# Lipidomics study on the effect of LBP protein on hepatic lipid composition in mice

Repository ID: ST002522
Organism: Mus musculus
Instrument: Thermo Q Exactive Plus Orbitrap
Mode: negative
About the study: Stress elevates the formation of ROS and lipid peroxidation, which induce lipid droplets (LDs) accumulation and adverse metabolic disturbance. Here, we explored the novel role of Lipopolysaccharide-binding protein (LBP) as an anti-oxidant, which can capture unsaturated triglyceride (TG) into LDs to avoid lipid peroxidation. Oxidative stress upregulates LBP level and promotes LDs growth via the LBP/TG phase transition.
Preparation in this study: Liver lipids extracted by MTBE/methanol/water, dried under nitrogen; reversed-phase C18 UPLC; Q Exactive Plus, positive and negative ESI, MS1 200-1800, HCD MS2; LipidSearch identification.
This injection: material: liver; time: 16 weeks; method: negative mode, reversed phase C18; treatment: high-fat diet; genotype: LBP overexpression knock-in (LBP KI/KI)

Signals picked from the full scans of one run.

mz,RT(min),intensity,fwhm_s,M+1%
658.3962,7.92,5.6e4,12,-
240.9267,7.92,4.6e4,61,-
1028.5030,7.94,1.1e5,6,-
249.1476,7.94,4.2e4,15,-
403.2616,7.94,4.0e4,21,-
960.5143,7.96,2.0e5,7,72
1155.4772,7.96,1.8e5,6,-
941.4889,7.96,1.7e5,7,-
220.8823,7.96,1.5e5,7,-
1081.4739,7.96,1.5e5,6,-
1051.4436,7.96,1.1e5,11,-
387.1120,7.96,8.5e4,77,-
229.1063,7.96,7.7e4,85,-
1011.4769,7.96,4.6e4,10,-
203.0905,7.96,4.3e4,23,-
916.5274,7.99,2.5e5,6,53
602.4796,7.99,2.2e5,7,-
1013.4870,7.99,1.6e5,8,-
984.5135,7.99,1.3e5,6,-
1009.4708,7.99,8.0e4,10,-
241.1063,7.99,7.7e4,25,-
220.8888,7.99,6.9e4,6,-
457.3142,7.99,5.7e4,135,-
443.2986,7.99,5.5e4,84,-
243.1946,7.99,5.5e4,53,-
282.2499,7.99,4.1e4,34,-
284.1930,7.99,4.0e4,10,-
482.8737,7.99,3.5e4,11,-
203.0584,8.01,1.3e5,142,-
842.5115,8.01,1.3e5,6,-
233.1011,8.01,1.0e5,73,-
205.0237,8.01,5.4e4,44,-
460.3276,8.01,5.4e4,33,-
271.0052,8.01,3.9e4,26,-
872.4621,8.03,2.5e5,11,51
969.4903,8.03,1.5e5,7,-
850.4799,8.03,1.2e5,8,-
664.4163,8.06,2.1e5,7,-
694.4256,8.06,2.0e5,7,39
1037.4764,8.06,7.0e4,6,-
745.4797,8.06,5.7e4,32,-
836.5399,8.08,2.3e5,5,40
306.9170,8.08,1.8e5,10,-
226.9641,8.08,1.4e5,251,-
940.4502,8.08,1.1e5,21,61
384.8723,8.08,6.1e4,34,-
455.0990,8.08,5.0e4,25,-
333.9358,8.08,4.8e4,12,-
330.9187,8.08,4.8e4,7,-
379.9190,8.08,4.2e4,40,-
869.1804,8.10,1.1e5,4,-
909.5451,8.10,8.0e4,10,-
719.4829,8.10,5.6e4,5,-
336.9395,8.10,5.0e4,7,-
550.8604,8.10,4.9e4,37,-
452.8603,8.10,4.8e4,11,-
304.0004,8.10,4.7e4,33,-
498.9126,8.10,4.4e4,5,-
297.1687,8.10,4.0e4,5,-
400.8448,8.10,3.7e4,5,-
927.5173,8.12,2.7e5,7,41
769.4982,8.12,2.1e5,7,41
239.0578,8.12,1.5e5,5,-
995.5037,8.12,1.1e5,7,-
830.4907,8.12,9.7e4,8,-
223.0264,8.12,9.5e4,5,-
313.0763,8.12,7.5e4,5,-
503.8785,8.12,4.0e4,11,-
900.5707,8.15,1.3e5,7,47
1004.5031,8.15,1.2e5,11,57
239.0906,8.15,6.9e4,66,-
1066.4733,8.15,4.8e4,10,-
327.2518,8.15,4.0e4,22,-
317.9489,8.15,3.9e4,8,-
370.8839,8.15,3.5e4,30,-
1054.5171,8.17,2.7e5,8,65
1064.4764,8.17,1.2e5,7,-
229.8723,8.17,8.5e4,35,-
215.0236,8.17,6.7e4,40,-
285.9065,8.17,5.9e4,52,-
241.1790,8.17,5.6e4,36,-
452.8453,8.17,5.6e4,28,-
239.9475,8.17,5.4e4,30,-
644.8474,8.17,4.7e4,33,-
233.9287,8.17,4.7e4,28,-
361.1612,8.17,4.6e4,15,-
393.8913,8.17,4.2e4,33,-
203.0079,8.17,4.0e4,15,-
232.9297,8.17,4.0e4,17,-
791.5132,8.17,3.8e4,10,-
240.8689,8.17,3.6e4,65,-
253.1061,8.17,3.5e4,36,-
840.5277,8.19,2.1e5,7,43
980.5140,8.19,1.8e5,6,42
908.5138,8.19,1.7e5,7,-
1122.5045,8.19,1.5e5,7,-
854.4906,8.19,1.3e5,10,55
1048.4996,8.19,1.3e5,7,54
996.4880,8.19,1.1e5,6,-
212.6389,8.19,9.6e4,6,-
976.4988,8.19,9.5e4,7,48
902.5178,8.19,8.3e4,6,-
1044.4888,8.19,7.3e4,7,-
998.4865,8.19,7.2e4,11,-
1132.4581,8.19,7.1e4,7,-
935.5290,8.19,5.5e4,7,-
214.9497,8.19,5.4e4,22,-
272.2294,8.19,5.2e4,33,-
212.8901,8.19,4.9e4,7,-
395.8911,8.19,4.7e4,36,-
492.8956,8.19,4.3e4,33,-
225.1475,8.19,4.0e4,36,-
212.6449,8.19,3.8e4,6,-
832.5078,8.22,1.1e5,8,-
863.5580,8.22,8.1e4,6,-
765.5712,8.22,7.8e4,6,-
557.4541,8.22,7.3e4,7,-
758.4933,8.22,7.2e4,10,-
803.5488,8.22,6.9e4,15,-
922.4786,8.22,6.6e4,6,-
795.5133,8.22,5.0e4,8,-
243.0857,8.22,4.6e4,33,-
221.1530,8.22,4.5e4,28,-
1134.4621,8.22,4.1e4,12,-
311.1847,8.22,4.1e4,13,-
223.0958,8.22,3.5e4,24,-
936.5150,8.24,2.4e5,14,54
301.5405,8.24,1.4e5,10,-
402.8823,8.24,8.6e4,167,-
404.8793,8.24,6.0e4,33,-
296.2294,8.24,3.5e4,14,-
871.5321,8.26,5.9e4,10,-
578.8656,8.26,5.8e4,22,-
1072.4909,8.26,5.4e4,15,-
375.8753,8.26,5.3e4,15,-
712.8332,8.26,4.6e4,10,-
334.8953,8.26,3.9e4,30,-
214.1430,8.26,3.5e4,35,-
823.5453,8.29,2.3e5,7,-
214.9982,8.29,1.0e5,150,-
604.8686,8.29,6.8e4,29,-
386.8570,8.29,5.0e4,22,-
215.0672,8.29,4.5e4,26,-
447.9064,8.29,3.5e4,8,-
828.4756,8.31,2.5e5,7,50
362.9385,8.31,1.4e5,250,-
896.4622,8.31,1.3e5,5,55
820.5099,8.31,8.3e4,8,-
718.8517,8.31,4.5e4,40,-
404.9268,8.31,4.3e4,18,-
453.9231,8.31,3.6e4,22,-
664.4163,8.33,3.0e5,6,43
853.5597,8.33,2.8e5,7,-
813.4863,8.33,2.6e5,7,45
995.5048,8.33,1.6e5,6,-
881.4736,8.33,1.1e5,6,-
333.1332,8.33,1.1e5,100,-
921.5472,8.33,9.3e4,6,-
733.4781,8.33,6.5e4,10,-
572.8498,8.33,6.4e4,34,-
222.9818,8.35,5.1e4,40,-
255.1218,8.35,4.5e4,36,-
341.1065,8.35,4.4e4,30,-
634.8210,8.35,4.4e4,18,-
1030.5180,8.38,2.0e5,7,54
1098.5048,8.38,8.4e4,7,-
956.5124,8.38,5.4e4,6,75
458.8770,8.38,4.7e4,22,-
310.8553,8.38,4.5e4,17,-
377.0832,8.38,3.8e4,22,-
346.0157,8.38,3.7e4,21,-
363.9399,8.38,3.6e4,8,-
771.5140,8.40,2.6e5,8,48
880.5271,8.40,9.5e4,4,-
900.5699,8.40,7.3e4,6,-
749.4910,8.40,6.3e4,6,-
289.8834,8.40,5.4e4,28,-
228.7967,8.40,4.2e4,7,-
412.8495,8.40,3.7e4,14,-
953.5343,8.42,1.3e5,8,51
325.8600,8.42,4.7e4,34,-
314.9305,8.42,4.5e4,12,-
472.8302,8.45,1.9e5,8,-
939.5174,8.45,1.4e5,7,-
384.8593,8.45,1.2e5,42,-
252.7757,8.45,9.9e4,7,-
540.8176,8.45,9.7e4,7,-
396.8892,8.45,6.3e4,32,-
503.8784,8.45,6.2e4,21,-
260.7701,8.45,5.7e4,12,-
390.8677,8.45,4.9e4,13,-
267.1418,8.45,4.4e4,14,-
527.3919,8.45,4.2e4,33,-
909.5460,8.45,4.0e4,5,-
332.8577,8.45,3.8e4,10,-
780.4762,8.47,7.6e4,7,-
317.9491,8.47,5.2e4,19,-
301.5454,8.47,5.0e4,12,-
401.9230,8.47,3.7e4,22,-
830.4910,8.49,2.7e5,7,63
